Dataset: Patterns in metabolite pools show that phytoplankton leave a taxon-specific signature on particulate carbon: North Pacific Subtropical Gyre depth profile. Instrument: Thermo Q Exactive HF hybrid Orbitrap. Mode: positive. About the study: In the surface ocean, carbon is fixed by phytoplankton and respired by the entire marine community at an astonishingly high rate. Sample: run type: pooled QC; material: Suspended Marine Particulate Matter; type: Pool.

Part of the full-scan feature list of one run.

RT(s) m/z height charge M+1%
630 216.096 3.5e4 - -
632 91.030 7.0e4 - -
632 341.230 4.0e4 - -
632 299.201 2.3e4 - -
632 317.211 5.8e4 1 20
632 141.984 2.7e4 - -
632 131.035 2.4e4 - -
633 327.078 2.8e5 1 20
633 336.275 3.2e4 - -
633 123.046 2.9e4 - -
633 372.136 3.0e4 - -
634 216.096 4.0e4 - -
634 424.364 3.0e4 - -
634 131.035 2.5e4 - -
635 105.045 5.5e4 - -
635 380.337 3.0e4 - -
635 131.035 2.6e4 - -
635 341.266 2.5e4 - -
636 299.306 3.0e4 - -
637 321.243 2.1e5 1 22
637 108.023 2.2e4 - -
637 199.988 1.9e5 1 7
637 99.014 2.1e4 - -
637 388.244 2.8e4 - -
637 259.165 2.8e4 - -
637 123.046 2.7e4 - -
637 433.303 2.4e4 - -
637 239.201 2.3e4 - -
637 410.226 2.3e4 - -
638 111.021 2.1e5 - -
639 343.154 1.5e5 1 20
639 105.034 5.8e4 - -
639 285.167 2.3e4 - -
640 365.136 2.9e5 1 21
640 388.212 1.2e5 1 22
640 360.181 6.2e4 1 24
640 348.162 5.1e4 - -
640 326.194 2.8e4 - -
640 301.141 2.4e4 - -
640 216.096 3.5e4 - -
641 279.159 2.4e5 1 18
641 127.039 1.3e5 - -
641 190.050 8.8e4 - -
641 277.180 3.6e4 - -
641 110.060 3.0e4 - -
641 131.035 2.3e4 - -
642 430.889 3.7e4 - -
642 432.886 2.9e4 - -
642 730.496 4.1e4 1 49
642 123.046 2.6e4 - -
643 205.086 2.4e4 - -
645 111.021 1.9e5 - -
645 319.285 6.2e4 1 18
645 341.267 5.9e4 1 22
645 336.311 4.6e4 - -
645 325.293 3.0e4 - -
645 127.039 1.8e5 - -
645 141.047 1.1e5 - -
645 130.087 6.8e4 - -
645 96.045 4.2e4 - -
645 126.055 4.1e4 - -
645 110.060 3.4e4 - -
645 111.044 2.9e4 - -
645 128.071 2.4e4 - -
645 98.061 2.2e4 - -
645 91.030 7.1e4 - -
645 475.298 5.3e4 1 28
645 127.050 3.4e4 - -
645 297.240 2.4e4 - -
646 275.258 5.3e4 1 17
646 216.095 3.6e4 - -
646 209.190 2.6e4 - -
646 281.266 2.9e4 - -
646 123.046 2.7e4 - -
648 131.035 2.4e4 - -
648 156.991 8.0e4 - -
649 127.039 6.2e4 - -
649 111.044 2.6e4 - -
650 111.021 1.9e5 - -
650 238.199 3.3e4 - -
651 91.030 7.2e4 - -
651 123.046 2.4e4 - -
652 389.112 2.3e4 - -
652 111.021 2.0e5 - -
654 228.232 6.2e4 1 16
654 199.170 2.7e4 - -
654 111.021 1.9e5 - -
654 256.264 3.5e4 - -
654 111.522 2.3e4 - -
655 131.035 2.5e4 - -
655 526.432 2.9e4 1 34
656 99.014 2.4e4 - -
656 91.055 3.6e5 1 8
656 358.202 2.0e5 1 23
656 335.126 2.0e5 1 19
656 319.152 1.9e5 1 18
656 205.086 1.6e5 1 13
656 482.406 7.1e4 1 28
656 219.174 5.1e4 1 16
656 283.263 2.4e4 - -
